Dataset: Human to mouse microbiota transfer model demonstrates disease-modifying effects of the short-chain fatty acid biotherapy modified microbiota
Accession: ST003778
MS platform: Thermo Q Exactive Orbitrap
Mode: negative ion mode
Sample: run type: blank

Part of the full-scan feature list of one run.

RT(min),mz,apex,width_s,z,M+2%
28.43,251.1481,5.1e4,57,-,-
28.45,107.9340,5.5e4,53,-,-
28.45,246.1497,5.2e4,5,-,-
28.45,203.8688,4.8e4,12,-,-
28.45,597.3117,4.8e4,8,-,-
28.45,116.9283,4.0e4,8,-,-
28.47,93.0344,1.5e5,20,-,-
28.47,180.9578,6.2e4,19,-,-
28.47,721.4569,5.8e4,18,-,-
28.47,246.9298,5.5e4,6,-,-
28.47,101.9888,4.0e4,11,-,-
28.48,517.3321,9.6e4,47,-,-
28.48,294.1346,7.3e4,44,-,-
28.48,287.1613,6.0e4,14,-,-
28.48,155.0824,4.7e4,20,-,-
28.48,269.0456,4.2e4,6,-,-
28.50,222.0767,7.2e4,16,-,-
28.50,579.2752,7.2e4,46,-,-
28.50,716.4724,6.7e4,21,-,-
28.50,120.9721,6.6e4,19,-,-
28.50,784.4618,5.7e4,47,-,-
28.50,255.2765,5.3e4,10,-,-
28.50,223.7978,5.1e4,17,-,-
28.50,227.2383,4.0e4,7,-,-
28.51,107.0361,1.4e5,5,-,-
28.53,243.1961,7.4e4,28,-,-
28.53,255.1841,5.0e4,8,-,-
28.53,230.9859,4.7e4,7,-,-
28.54,139.0070,5.2e4,12,-,-
28.54,619.2928,4.6e4,6,-,-
28.54,763.4774,4.1e4,7,-,-
28.56,243.9966,1.2e5,5,-,-
28.56,222.9916,4.6e4,6,-,-
28.56,228.9115,4.1e4,6,-,-
28.57,568.9571,8.5e4,42,-,-
28.57,246.0201,6.2e4,17,-,-
28.57,145.9835,4.7e4,31,-,-
28.57,119.0499,4.1e4,18,-,-
28.59,151.0051,9.7e4,20,-,-
28.59,227.1926,6.6e4,13,-,-
28.59,308.0030,6.2e4,12,-,-
28.59,149.9955,5.0e4,19,-,-
28.59,164.8996,4.8e4,13,-,-
28.59,169.0869,4.6e4,13,-,-
28.59,286.0786,3.7e4,12,-,-
28.60,382.2060,5.0e4,22,-,-
28.60,246.1497,5.0e4,24,-,-
28.60,160.0766,4.6e4,17,-,-
28.60,124.0014,4.3e4,10,-,-
28.60,170.0821,3.9e4,9,-,-
28.62,214.8326,1.1e5,44,-,-
28.62,188.9810,1.0e5,7,-,-
28.62,534.2555,9.3e4,61,-,-
28.62,170.9965,4.0e4,6,-,-
28.62,356.9034,3.7e4,8,-,-
28.64,163.1127,5.3e4,16,-,-
28.64,207.1499,4.3e4,21,-,-
28.65,267.0250,1.8e5,13,2,-
28.65,204.9989,1.2e5,15,-,-
28.65,159.9758,8.2e4,20,-,-
28.65,283.9754,7.1e4,13,-,-
28.65,253.5112,6.3e4,15,-,-
28.65,225.1510,5.4e4,10,-,-
28.65,145.1233,4.8e4,8,-,-
28.65,139.0399,4.0e4,11,-,-
28.67,151.9975,6.6e4,23,-,-
28.67,167.9524,4.6e4,68,-,-
28.67,188.9470,3.6e4,7,-,-
28.68,298.2475,4.1e4,9,-,-
28.68,139.0069,3.6e4,9,-,-
28.70,134.0471,3.7e4,43,-,-
28.71,249.1494,6.0e4,32,-,-
28.71,95.0248,5.4e4,13,-,-
28.71,517.2747,4.7e4,25,-,-
28.73,120.0565,1.5e5,4,-,-
28.73,131.0355,1.4e5,18,-,-
28.73,136.0514,1.4e5,5,-,-
28.73,159.0671,1.2e5,4,-,-
28.73,134.0358,1.1e5,5,-,-
28.73,150.0671,1.1e5,5,-,-
28.73,121.0517,9.1e4,11,-,-
28.73,110.0358,8.9e4,19,-,-
28.73,105.0456,8.8e4,4,-,-
28.73,147.0673,8.5e4,7,-,-
28.73,532.2577,8.2e4,62,-,-
28.73,123.9886,7.5e4,87,-,-
28.73,144.0565,5.7e4,9,-,-
28.73,108.0202,4.4e4,9,-,-
28.73,189.0778,4.4e4,9,-,-
28.73,165.0779,3.9e4,18,-,-
28.73,213.0887,3.6e4,7,-,-
28.74,135.0311,5.1e4,27,-,-
28.76,279.2169,3.7e4,8,-,-
28.78,339.1995,4.3e4,24,-,-
28.79,130.0409,1.0e5,16,-,-
28.79,118.0409,9.1e4,31,-,-
28.79,157.0511,8.9e4,25,-,-
28.79,175.0621,5.7e4,11,-,-
28.79,355.1875,3.6e4,25,-,-
28.79,273.0761,3.6e4,60,-,-
28.81,163.0621,1.4e5,18,-,-
28.81,171.0668,1.1e5,25,-,-
28.81,133.0517,1.0e5,7,-,-
28.81,186.0780,8.3e4,18,-,-
28.81,162.0672,6.6e4,11,-,-
28.81,202.0729,5.3e4,10,-,-
28.81,172.0623,5.2e4,27,-,-
28.81,177.0778,4.4e4,17,-,-
28.87,135.0563,3.6e4,19,-,-
28.93,186.9583,4.4e4,57,-,-
29.00,169.9285,1.1e5,70,-,-
29.01,185.9631,1.5e5,113,-,-
29.05,228.9112,4.0e4,38,-,-
29.09,358.8940,5.3e4,53,-,-
29.13,251.0316,3.8e4,63,-,-
29.16,398.8868,3.5e4,43,-,-
29.18,292.9225,4.8e4,61,-,-
29.18,119.9468,4.3e4,79,-,-
29.22,98.9489,7.0e4,27,-,-
29.22,223.9188,4.2e4,90,-,-
29.24,485.8457,4.9e4,82,-,-
29.26,291.9273,6.3e4,91,-,-
29.27,356.9959,3.8e4,56,-,-
29.31,247.9375,6.4e4,93,-,-
29.34,289.8905,6.0e4,75,-,-
29.35,252.9300,5.8e4,62,-,-
29.63,136.0514,1.7e5,5,-,-
29.63,145.0516,1.6e5,10,-,-
29.63,120.0565,1.4e5,10,-,-
29.63,163.0622,1.3e5,5,-,-
29.63,150.0670,1.1e5,5,-,-
29.63,148.0515,1.1e5,10,-,-
29.63,124.0514,1.1e5,12,-,-
29.63,121.0517,9.2e4,4,-,-
29.63,133.0517,9.0e4,10,-,-
29.63,130.0408,8.4e4,11,-,-
29.63,105.0456,7.8e4,10,-,-
29.63,122.0359,7.8e4,5,-,-
29.63,186.0779,6.7e4,11,-,-
29.63,147.0672,6.5e4,12,-,-
29.63,175.0621,6.4e4,4,-,-
29.63,189.0780,5.1e4,4,-,-
29.63,190.0731,3.9e4,10,-,-
29.63,146.0722,3.9e4,6,-,-
29.63,210.0782,3.6e4,6,-,-
29.65,91.0300,1.3e5,5,-,-
29.65,92.0252,1.1e5,9,-,-
29.65,138.0670,8.7e4,5,-,-
29.68,267.8999,3.9e4,61,-,-
29.97,90.9712,1.2e5,60,-,-
30.08,120.0566,1.5e5,6,-,-
30.08,130.0409,1.4e5,4,-,-
30.08,121.0517,1.3e5,4,-,-
30.08,118.0409,1.2e5,7,-,-
30.08,148.0514,1.1e5,7,-,-
30.08,134.0358,1.1e5,7,-,-
30.08,159.0669,9.9e4,7,-,-
30.08,147.0672,8.8e4,6,-,-
30.08,189.0779,6.5e4,4,-,-
30.08,116.0253,6.1e4,7,-,-
30.08,177.0778,6.0e4,6,-,-
30.41,136.0515,1.5e5,9,-,-
30.41,163.0622,1.5e5,7,-,-
30.41,110.0358,1.2e5,7,-,-
30.41,150.0671,1.1e5,7,-,-
30.41,133.0517,1.1e5,6,-,-
30.41,159.0670,1.1e5,7,-,-
30.41,138.0670,1.1e5,7,-,-
30.41,105.0456,8.2e4,9,-,-
30.41,177.0780,7.5e4,5,-,-
30.41,108.0202,6.0e4,6,-,-
30.41,134.0722,5.0e4,12,-,-
30.41,135.0563,4.9e4,6,-,-
30.41,146.0722,4.3e4,10,-,-
30.41,200.0935,3.7e4,9,-,-
30.59,111.0562,1.5e5,5,-,-
30.59,133.0518,1.4e5,4,-,-
30.59,150.0670,1.3e5,4,-,-
30.59,92.0253,1.3e5,4,-,-
30.59,130.0409,1.2e5,6,-,-
30.59,121.0518,1.2e5,4,-,-
30.59,124.0514,1.2e5,5,-,-
30.59,122.0359,1.2e5,4,-,-
30.59,134.0359,1.1e5,6,-,-
30.59,97.0405,1.0e5,5,-,-
30.59,138.0671,1.0e5,6,-,-
30.59,105.0456,1.0e5,4,-,-
30.59,186.0781,9.6e4,5,-,-
30.59,177.0778,9.0e4,4,-,-
30.59,147.0673,8.9e4,5,-,-
30.59,162.0672,8.2e4,5,-,-
30.59,175.0622,7.6e4,4,-,-
30.59,189.0778,7.4e4,4,-,-
30.59,149.0465,7.3e4,5,-,-
30.59,95.0249,6.9e4,5,-,-
30.59,172.0625,6.7e4,4,-,-
30.59,173.0827,6.7e4,6,-,-
30.59,202.0726,6.2e4,4,-,-
30.59,107.0249,5.0e4,15,-,-
30.59,214.0726,4.4e4,6,-,-
30.59,165.0781,4.1e4,9,-,-
30.59,200.0933,4.0e4,3,-,-
30.59,135.0669,3.6e4,10,-,-
30.75,120.0566,1.9e5,4,-,-
30.75,163.0622,1.8e5,4,-,-
30.75,130.0409,1.7e5,4,-,-
30.75,148.0515,1.6e5,4,-,-
30.75,121.0517,1.4e5,4,-,-
30.75,186.0781,1.1e5,4,-,-
30.75,175.0620,7.7e4,4,-,-
30.75,177.0778,7.7e4,4,-,-
30.75,162.0671,7.4e4,4,-,-
30.75,116.0253,7.4e4,6,-,-
30.75,187.0616,7.0e4,4,-,-
30.75,190.0730,5.6e4,8,-,-
30.75,216.0886,4.8e4,6,-,-
30.75,144.0565,4.2e4,25,-,-
30.75,158.0464,3.9e4,10,-,-
30.75,173.0459,3.6e4,21,-,-
30.84,91.0300,1.8e5,5,-,-
30.84,92.0253,1.4e5,4,-,-
30.84,133.0518,1.3e5,10,-,-
30.84,107.0442,1.2e5,12,-,-
30.84,147.0672,8.6e4,5,-,-
30.84,173.0824,6.2e4,15,-,-
30.84,161.0829,3.6e4,7,-,-
30.88,198.0779,5.2e4,9,-,-
31.15,136.0514,1.8e5,6,-,-
31.15,120.0565,1.5e5,8,-,-
31.15,92.0252,1.5e5,5,-,-
31.15,148.0514,1.4e5,5,-,-
31.15,111.0562,1.3e5,6,-,-
31.15,138.0670,1.2e5,5,-,-
31.15,130.0409,1.2e5,7,-,-
31.15,133.0518,1.2e5,6,-,-
31.15,124.0514,1.1e5,6,-,-
31.15,150.0671,1.1e5,8,-,-
31.15,122.0359,1.1e5,7,-,-
31.15,121.0518,1.0e5,7,-,-
31.15,186.0781,1.0e5,5,-,-
31.15,134.0359,9.6e4,8,-,-
31.15,105.0456,8.5e4,5,-,-
31.15,147.0673,8.5e4,7,-,-
31.15,175.0622,7.2e4,5,-,-
31.15,177.0778,7.0e4,5,-,-
31.15,134.0722,6.9e4,9,-,-
31.15,162.0671,6.5e4,8,-,-
31.15,189.0777,5.4e4,8,-,-
31.15,108.0566,3.8e4,7,-,-
31.35,100.9881,3.8e4,12,-,-
31.44,130.0409,1.0e5,4,-,-
31.44,133.0517,8.6e4,10,-,-
31.44,175.0622,5.9e4,12,-,-
31.72,90.9712,1.5e5,116,-,-
